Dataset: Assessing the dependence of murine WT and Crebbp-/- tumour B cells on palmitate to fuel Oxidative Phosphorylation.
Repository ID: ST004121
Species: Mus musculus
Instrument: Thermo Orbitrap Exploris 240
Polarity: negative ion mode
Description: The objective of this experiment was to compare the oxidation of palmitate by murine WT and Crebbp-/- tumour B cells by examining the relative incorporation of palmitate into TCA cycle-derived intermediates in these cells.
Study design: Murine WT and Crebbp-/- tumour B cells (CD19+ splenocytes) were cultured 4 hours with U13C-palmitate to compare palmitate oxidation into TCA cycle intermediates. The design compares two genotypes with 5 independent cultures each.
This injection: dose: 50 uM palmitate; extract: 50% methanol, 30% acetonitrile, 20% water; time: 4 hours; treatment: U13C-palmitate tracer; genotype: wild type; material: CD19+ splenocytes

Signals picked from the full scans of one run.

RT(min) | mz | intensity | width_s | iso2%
15.15 | 704.106 | 3.5e5 | 16 | -
15.15 | 897.704 | 3.3e5 | 15 | -
15.15 | 789.738 | 2.9e5 | 15 | -
15.15 | 825.227 | 2.8e5 | 11 | -
15.15 | 83.725 | 2.8e5 | 10 | -
15.15 | 838.726 | 2.7e5 | 7 | -
15.15 | 226.930 | 2.7e5 | 12 | -
15.15 | 739.427 | 2.7e5 | 9 | -
15.15 | 315.402 | 2.6e5 | 11 | -
15.15 | 710.118 | 2.3e5 | 10 | -
15.15 | 704.441 | 2.2e5 | 7 | -
15.15 | 227.948 | 2.1e5 | 8 | -
15.15 | 323.905 | 1.9e5 | 8 | -
15.15 | 91.040 | 1.8e5 | 288 | -
15.15 | 692.782 | 1.8e5 | 9 | -
15.15 | 392.855 | 1.4e5 | 10 | -
15.15 | 348.912 | 1.3e5 | 10 | -
15.15 | 110.216 | 1.3e5 | 13 | -
15.15 | 633.308 | 1.2e5 | 10 | -
15.15 | 203.987 | 1.2e5 | 13 | -
15.17 | 666.281 | 6.9e5 | 11 | -
15.17 | 376.907 | 6.7e5 | 11 | -
15.17 | 739.258 | 5.7e5 | 8 | -
15.17 | 860.047 | 5.4e5 | 16 | -
15.17 | 674.798 | 5.3e5 | 9 | -
15.17 | 633.294 | 5.0e5 | 7 | -
15.17 | 792.241 | 5.0e5 | 7 | -
15.17 | 91.637 | 4.5e5 | 10 | -
15.17 | 686.276 | 4.5e5 | 10 | -
15.17 | 655.289 | 4.4e5 | 6 | -
15.17 | 482.871 | 4.0e5 | 10 | -
15.17 | 752.767 | 3.7e5 | 14 | -
15.17 | 864.718 | 3.6e5 | 8 | -
15.17 | 335.398 | 3.4e5 | 13 | -
15.17 | 182.989 | 3.4e5 | 13 | -
15.17 | 124.972 | 3.3e5 | 17 | -
15.17 | 774.748 | 3.3e5 | 9 | -
15.17 | 746.755 | 3.3e5 | 11 | -
15.17 | 866.716 | 3.3e5 | 7 | -
15.17 | 293.920 | 3.2e5 | 9 | -
15.17 | 758.778 | 3.1e5 | 13 | -
15.17 | 82.975 | 3.0e5 | 16 | -
15.17 | 683.774 | 3.0e5 | 14 | -
15.17 | 454.352 | 2.9e5 | 6 | -
15.17 | 79.863 | 2.9e5 | 9 | -
15.17 | 648.118 | 2.8e5 | 12 | -
15.17 | 399.884 | 2.8e5 | 7 | -
15.17 | 811.761 | 2.7e5 | 9 | -
15.17 | 359.891 | 2.7e5 | 8 | -
15.17 | 187.955 | 2.5e5 | 11 | -
15.17 | 354.892 | 2.4e5 | 11 | -
15.17 | 830.736 | 2.3e5 | 13 | -
15.17 | 825.059 | 2.3e5 | 19 | -
15.17 | 644.299 | 2.3e5 | 8 | -
15.17 | 71.011 | 2.2e5 | 16 | -
15.17 | 702.791 | 2.2e5 | 10 | -
15.17 | 374.890 | 2.2e5 | 9 | -
15.17 | 73.976 | 2.2e5 | 10 | -
15.17 | 454.876 | 1.8e5 | 7 | -
15.17 | 408.884 | 1.7e5 | 9 | -
15.17 | 269.958 | 1.7e5 | 9 | -
15.17 | 795.416 | 1.6e5 | 17 | -
15.17 | 372.893 | 1.6e5 | 15 | -
15.17 | 76.198 | 1.4e5 | 10 | -
15.17 | 70.311 | 1.4e5 | 12 | -
15.17 | 522.864 | 1.4e5 | 11 | -
15.17 | 622.316 | 1.4e5 | 7 | -
15.17 | 86.972 | 1.2e5 | 9 | -
15.17 | 586.818 | 1.1e5 | 12 | -
15.17 | 326.930 | 1.1e5 | 12 | -
15.17 | 78.229 | 9.5e4 | 10 | -
15.17 | 306.922 | 8.9e4 | 15 | -
15.18 | 613.298 | 7.1e5 | 11 | -
15.18 | 732.091 | 6.6e5 | 16 | -
15.18 | 115.001 | 4.1e5 | 17 | -
15.18 | 154.994 | 3.9e5 | 14 | -
15.18 | 727.779 | 3.8e5 | 7 | -
15.18 | 694.806 | 3.0e5 | 6 | -
15.18 | 352.862 | 2.8e5 | 10 | -
15.18 | 652.815 | 2.7e5 | 11 | -
15.18 | 344.877 | 2.7e5 | 15 | -
15.18 | 754.417 | 2.7e5 | 17 | -
15.18 | 364.873 | 2.5e5 | 7 | -
15.18 | 788.089 | 2.5e5 | 8 | -
15.18 | 296.919 | 2.3e5 | 13 | -
15.18 | 73.726 | 2.1e5 | 10 | -
15.18 | 708.272 | 2.1e5 | 13 | -
15.18 | 402.883 | 2.1e5 | 4 | -
15.18 | 823.410 | 1.9e5 | 14 | -
15.18 | 515.850 | 1.9e5 | 6 | -
15.18 | 873.712 | 1.9e5 | 12 | -
15.18 | 282.940 | 1.7e5 | 14 | -
15.18 | 205.966 | 1.7e5 | 9 | -
15.18 | 754.751 | 1.6e5 | 14 | -
15.18 | 789.779 | 1.5e5 | 6 | -
15.18 | 91.971 | 1.5e5 | 8 | -
15.18 | 390.379 | 1.4e5 | 10 | -
15.18 | 82.085 | 9.9e4 | 8 | -
15.20 | 760.752 | 7.3e5 | 11 | -
15.20 | 242.948 | 7.2e5 | 14 | -
15.20 | 440.886 | 6.7e5 | 5 | -
15.20 | 621.815 | 6.6e5 | 10 | -
15.20 | 758.753 | 5.9e5 | 12 | -
15.20 | 81.046 | 5.8e5 | 12 | -
15.20 | 663.806 | 5.2e5 | 7 | -
15.20 | 526.841 | 4.4e5 | 5 | -
15.20 | 431.868 | 3.8e5 | 12 | -
15.20 | 717.446 | 3.0e5 | 7 | -
15.20 | 822.752 | 3.0e5 | 7 | -
15.20 | 122.965 | 2.7e5 | 6 | -
15.20 | 473.859 | 2.7e5 | 9 | -
15.20 | 800.770 | 2.4e5 | 10 | -
15.20 | 747.788 | 2.4e5 | 13 | -
15.20 | 761.254 | 2.3e5 | 7 | -
15.20 | 845.223 | 2.0e5 | 15 | -
15.20 | 736.797 | 1.9e5 | 12 | -
15.20 | 141.982 | 1.9e5 | 17 | -
15.20 | 264.908 | 1.4e5 | 8 | -
15.20 | 352.945 | 1.4e5 | 11 | -
15.20 | 397.859 | 1.3e5 | 7 | -
15.20 | 377.983 | 8.7e4 | 14 | -
15.21 | 228.940 | 6.0e5 | 8 | -
15.21 | 838.056 | 4.6e5 | 23 | -
15.21 | 162.964 | 3.8e5 | 10 | -
15.21 | 725.107 | 2.9e5 | 13 | -
15.21 | 122.971 | 2.5e5 | 10 | -
15.21 | 186.972 | 2.4e5 | 17 | -
15.21 | 825.393 | 2.3e5 | 13 | -
15.21 | 349.389 | 2.0e5 | 6 | -
15.21 | 311.891 | 2.0e5 | 10 | -
15.21 | 165.058 | 1.4e5 | 54 | -
15.21 | 268.963 | 1.3e5 | 16 | -
15.21 | 773.434 | 1.0e5 | 8 | -
15.21 | 98.967 | 1.0e5 | 259 | -
15.21 | 273.925 | 7.7e4 | 5 | -
15.21 | 196.936 | 6.1e4 | 13 | -
15.23 | 568.833 | 5.0e5 | 12 | -
15.23 | 579.824 | 4.1e5 | 11 | -
15.23 | 246.898 | 2.4e5 | 10 | -
15.23 | 99.006 | 1.8e5 | 14 | -
15.23 | 291.895 | 1.8e5 | 5 | -
15.23 | 74.025 | 1.7e5 | 73 | -
15.23 | 790.072 | 1.5e5 | 7 | -
15.23 | 486.854 | 1.4e5 | 6 | -
15.23 | 216.968 | 1.3e5 | 10 | -
15.24 | 668.785 | 1.5e5 | 18 | -
15.26 | 91.022 | 6.6e5 | 32 | -
15.26 | 852.719 | 1.9e5 | 19 | -
15.26 | 895.368 | 1.6e5 | 13 | -
15.26 | 312.011 | 1.3e5 | 8 | -
15.26 | 124.040 | 9.1e4 | 7 | -
15.26 | 168.973 | 8.8e4 | 6 | -
15.26 | 200.119 | 8.1e4 | 51 | -
15.27 | 440.886 | 2.4e5 | 4 | -
15.27 | 767.748 | 1.9e5 | 15 | -
15.27 | 817.397 | 1.3e5 | 6 | -
15.27 | 860.715 | 1.1e5 | 5 | -
15.29 | 188.934 | 1.3e5 | 4 | -
15.29 | 874.047 | 1.1e5 | 6 | -
15.29 | 140.025 | 7.2e4 | 18 | -
15.29 | 641.778 | 7.0e4 | 8 | -
15.30 | 71.014 | 9.9e4 | 26 | -
15.30 | 240.950 | 4.6e4 | 6 | -
15.32 | 217.066 | 5.2e4 | 16 | -
15.32 | 808.726 | 4.4e4 | 5 | -
15.34 | 794.728 | 1.6e5 | 5 | -
15.34 | 843.381 | 1.3e5 | 5 | -
15.34 | 716.757 | 9.0e4 | 6 | -
15.34 | 505.834 | 4.4e4 | 5 | -
15.35 | 73.030 | 5.3e5 | 62 | -
15.35 | 799.725 | 1.6e5 | 5 | -
15.35 | 724.086 | 1.4e5 | 6 | -
15.35 | 865.372 | 1.2e5 | 6 | -
15.35 | 830.050 | 1.1e5 | 6 | -
15.35 | 808.061 | 1.1e5 | 6 | -
15.35 | 737.418 | 9.6e4 | 5 | -
15.35 | 878.707 | 7.9e4 | 5 | -
15.35 | 747.743 | 7.2e4 | 5 | -
15.35 | 757.748 | 6.3e4 | 6 | -
15.35 | 282.995 | 4.4e4 | 20 | -
15.37 | 81.046 | 4.7e5 | 38 | -
15.37 | 673.766 | 3.6e5 | 6 | -
15.37 | 726.748 | 3.3e5 | 6 | -
15.37 | 693.761 | 2.8e5 | 6 | -
15.37 | 779.730 | 2.1e5 | 6 | -
15.37 | 832.712 | 1.8e5 | 6 | -
15.37 | 662.774 | 1.6e5 | 6 | -
15.37 | 186.104 | 1.2e5 | 110 | -
15.37 | 715.756 | 1.1e5 | 5 | -
15.37 | 759.407 | 1.1e5 | 5 | -
15.37 | 885.695 | 1.1e5 | 5 | -
15.37 | 822.722 | 9.2e4 | 6 | -
15.37 | 821.720 | 9.1e4 | 7 | -
15.37 | 813.384 | 6.2e4 | 4 | -
15.37 | 134.986 | 5.9e4 | 8 | -
15.38 | 620.784 | 4.1e5 | 6 | -
15.38 | 640.779 | 2.7e5 | 5 | -
15.38 | 587.797 | 1.8e5 | 6 | -
15.38 | 609.792 | 1.2e5 | 5 | -
15.38 | 768.738 | 1.1e5 | 6 | -
